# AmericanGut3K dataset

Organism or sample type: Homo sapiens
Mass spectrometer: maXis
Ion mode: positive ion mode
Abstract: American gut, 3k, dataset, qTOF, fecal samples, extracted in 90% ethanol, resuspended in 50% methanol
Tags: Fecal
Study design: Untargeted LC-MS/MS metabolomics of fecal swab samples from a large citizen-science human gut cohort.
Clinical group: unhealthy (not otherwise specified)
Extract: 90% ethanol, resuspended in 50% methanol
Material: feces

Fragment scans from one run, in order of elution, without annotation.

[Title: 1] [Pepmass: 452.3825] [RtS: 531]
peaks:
(450.1334 21)  (436.3669 42)  (435.3629 176)  (267.1723 147)
(139.1445 17)  (124.9985 17)  (116.9836 27)  (100.9850 35)
(99.1186 18)  (98.9843 999)

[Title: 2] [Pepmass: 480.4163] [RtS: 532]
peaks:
(464.4423 127)  (462.4248 87)  (436.3620 262)  (298.0877 98)
(268.1762 172)  (267.1748 169)  (252.2736 96)  (116.9957 231)
(116.0704 93)  (98.9848 999)

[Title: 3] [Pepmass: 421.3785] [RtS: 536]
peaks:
(419.3281 999)  (321.1468 147)  (321.1268 162)  (269.2452 204)
(233.2317 170)  (161.1314 320)  (159.1216 185)  (151.1468 197)
(149.1353 281)  (119.0881 216)

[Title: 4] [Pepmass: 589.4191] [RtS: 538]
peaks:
(589.4171 999)  (587.5565 151)  (587.4782 209)  (587.4172 164)
(586.4807 173)  (586.0480 136)  (421.2471 303)  (310.3122 151)
(309.3269 185)  (253.0459 188)

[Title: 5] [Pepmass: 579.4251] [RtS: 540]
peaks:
(579.4228 999)  (576.4637 132)  (563.4967 141)  (561.4850 203)
(559.4960 157)  (365.3335 114)  (291.2249 118)  (280.2632 96)
(215.1447 125)  (135.1187 102)

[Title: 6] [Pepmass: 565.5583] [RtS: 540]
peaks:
(562.3871 156)  (546.3801 127)  (389.2514 116)  (327.3406 213)
(310.3124 999)  (299.3070 132)  (282.2787 659)  (281.2949 199)
(132.1018 143)  (117.0922 342)

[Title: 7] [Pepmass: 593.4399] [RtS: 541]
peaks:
(593.4401 999)  (590.6091 106)  (312.3188 106)  (311.3062 99)
(310.3074 222)  (309.3305 82)  (299.2520 99)  (258.2001 95)
(165.0880 82)  (117.0903 209)

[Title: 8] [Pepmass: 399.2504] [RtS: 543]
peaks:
(399.2472 525)  (397.3423 215)  (356.2047 89)  (300.1698 184)
(299.1601 999)  (266.2457 83)  (199.0719 560)  (109.1025 100)
(101.0950 210)  (101.0605 77)

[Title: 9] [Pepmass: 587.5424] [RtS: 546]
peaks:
(585.4731 717)  (584.4473 999)  (558.0312 611)  (311.3065 529)
(273.6971 541)  (255.1597 634)  (216.1538 470)  (215.1493 517)
(117.0904 623)  (95.0855 658)

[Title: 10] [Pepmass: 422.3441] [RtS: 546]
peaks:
(422.3457 999)  (375.2376 318)  (362.1935 398)  (273.2709 318)
(223.1195 619)  (221.0535 442)  (195.1252 592)  (146.9828 513)
(98.9817 619)  (81.0733 336)

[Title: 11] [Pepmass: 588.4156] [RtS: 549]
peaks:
(586.0408 439)  (585.4648 534)  (558.0140 844)  (393.0724 431)
(233.1753 680)  (186.1248 637)  (175.1331 646)  (166.1318 465)
(117.0891 999)  (87.0461 456)

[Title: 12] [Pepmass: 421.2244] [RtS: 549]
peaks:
(419.3399 635)  (419.0629 302)  (377.3222 333)  (371.3557 406)
(221.0498 364)  (195.1203 333)  (153.0865 312)  (146.9709 291)
(114.1347 344)  (98.9845 999)

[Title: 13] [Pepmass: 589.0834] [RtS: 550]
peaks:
(587.5485 999)  (558.0144 87)  (421.9423 83)  (310.3135 92)
(284.2751 90)  (233.1730 185)  (197.1119 87)  (186.1180 136)
(175.1375 139)  (117.0896 126)

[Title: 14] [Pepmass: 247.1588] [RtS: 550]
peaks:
(247.1593 145)  (189.1071 39)  (178.1212 60)  (152.0549 50)
(125.0913 110)  (124.0869 999)

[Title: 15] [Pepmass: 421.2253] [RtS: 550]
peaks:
(405.3311 392)  (329.3344 417)  (321.1394 834)  (207.2383 999)
(172.0413 417)  (125.1306 443)  (119.0508 480)  (99.1173 417)
(98.9829 392)  (85.1032 797)

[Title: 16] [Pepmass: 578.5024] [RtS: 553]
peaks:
(578.4982 102)  (575.4131 62)  (562.4669 61)  (561.4678 254)
(368.3566 288)  (367.3567 999)  (282.2825 98)  (233.1736 78)
(186.1180 59)  (117.0914 103)

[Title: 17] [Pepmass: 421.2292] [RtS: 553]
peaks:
(421.2278 999)  (419.3350 110)  (419.2748 123)  (407.3039 90)
(321.1422 157)  (305.3058 105)  (219.2107 151)  (191.1418 72)
(181.0745 72)  (163.1461 74)

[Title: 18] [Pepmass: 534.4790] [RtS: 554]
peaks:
(532.4090 151)  (531.3822 176)  (518.5007 97)  (518.4562 79)
(517.4651 85)  (368.3500 149)  (367.3564 999)  (282.2777 364)
(281.3076 77)  (198.9104 250)

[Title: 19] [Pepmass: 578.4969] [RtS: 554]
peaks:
(578.4982 64)  (575.4218 54)  (561.4728 181)  (368.3606 374)
(367.3571 999)  (337.8396 51)  (215.1545 73)  (175.1371 48)
(101.0952 58)  (89.0612 59)

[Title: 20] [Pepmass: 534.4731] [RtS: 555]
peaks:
(534.4658 64)  (532.3911 59)  (518.4612 70)  (517.4545 183)
(384.3897 60)  (368.3617 370)  (367.3568 999)  (299.3092 93)
(282.2825 156)  (198.9088 104)

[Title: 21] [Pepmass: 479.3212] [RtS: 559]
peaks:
(479.3242 647)  (435.3657 84)  (393.2241 37)  (359.2385 35)
(283.1863 71)  (267.1711 176)  (167.0753 54)  (133.0850 34)
(124.9346 118)  (98.9843 999)

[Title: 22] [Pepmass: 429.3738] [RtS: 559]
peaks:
(429.3759 999)  (427.3047 172)  (235.1337 53)  (205.1156 77)
(191.1069 57)  (177.0907 112)  (175.1124 68)  (167.0714 116)
(165.0910 544)  (163.1131 67)

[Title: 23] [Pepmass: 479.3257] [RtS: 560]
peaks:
(479.3256 537)  (436.3646 39)  (435.3628 125)  (432.3623 46)
(431.3769 33)  (431.3454 59)  (311.1320 66)  (267.1708 157)
(116.9958 38)  (98.9850 999)

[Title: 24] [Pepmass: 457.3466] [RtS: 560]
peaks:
(457.3430 999)  (430.3701 63)  (355.1996 43)  (298.2170 40)
(228.2382 41)  (206.0459 51)  (179.1439 44)  (133.0813 54)
(115.0760 93)  (90.0647 40)

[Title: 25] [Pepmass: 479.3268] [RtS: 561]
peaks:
(479.3241 438)  (436.3691 59)  (435.3637 101)  (427.2622 37)
(286.1875 38)  (267.1753 168)  (197.9825 42)  (169.1915 37)
(116.9990 49)  (98.9844 999)

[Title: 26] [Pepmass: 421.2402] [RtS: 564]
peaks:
(419.2773 531)  (406.3197 333)  (321.1411 999)  (309.9756 312)
(284.3372 344)  (223.1224 469)  (221.0639 448)  (146.9840 968)
(123.1148 312)  (121.1010 469)

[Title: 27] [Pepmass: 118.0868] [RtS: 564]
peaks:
(118.1208 53)  (118.0868 999)  (118.0666 73)  (117.1021 104)
(116.9748 118)

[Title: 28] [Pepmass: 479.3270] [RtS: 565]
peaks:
(479.3255 588)  (436.3669 146)  (435.3650 133)  (268.1749 65)
(267.1740 61)  (151.0752 44)  (116.9949 55)  (100.9901 51)
(98.9847 999)  (85.1031 50)

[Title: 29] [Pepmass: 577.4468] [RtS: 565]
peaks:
(577.4421 999)  (575.4130 236)  (517.4393 256)  (429.3724 154)
(282.2802 144)  (274.2126 111)  (227.1391 144)  (111.1188 115)
(87.0439 174)  (81.0699 174)

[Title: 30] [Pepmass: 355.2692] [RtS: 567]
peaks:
(355.2644 999)  (353.3611 165)  (261.1855 231)  (211.1497 225)
(199.1505 231)  (186.1340 147)  (173.1381 159)  (147.1211 231)
(145.1070 135)  (119.0841 183)
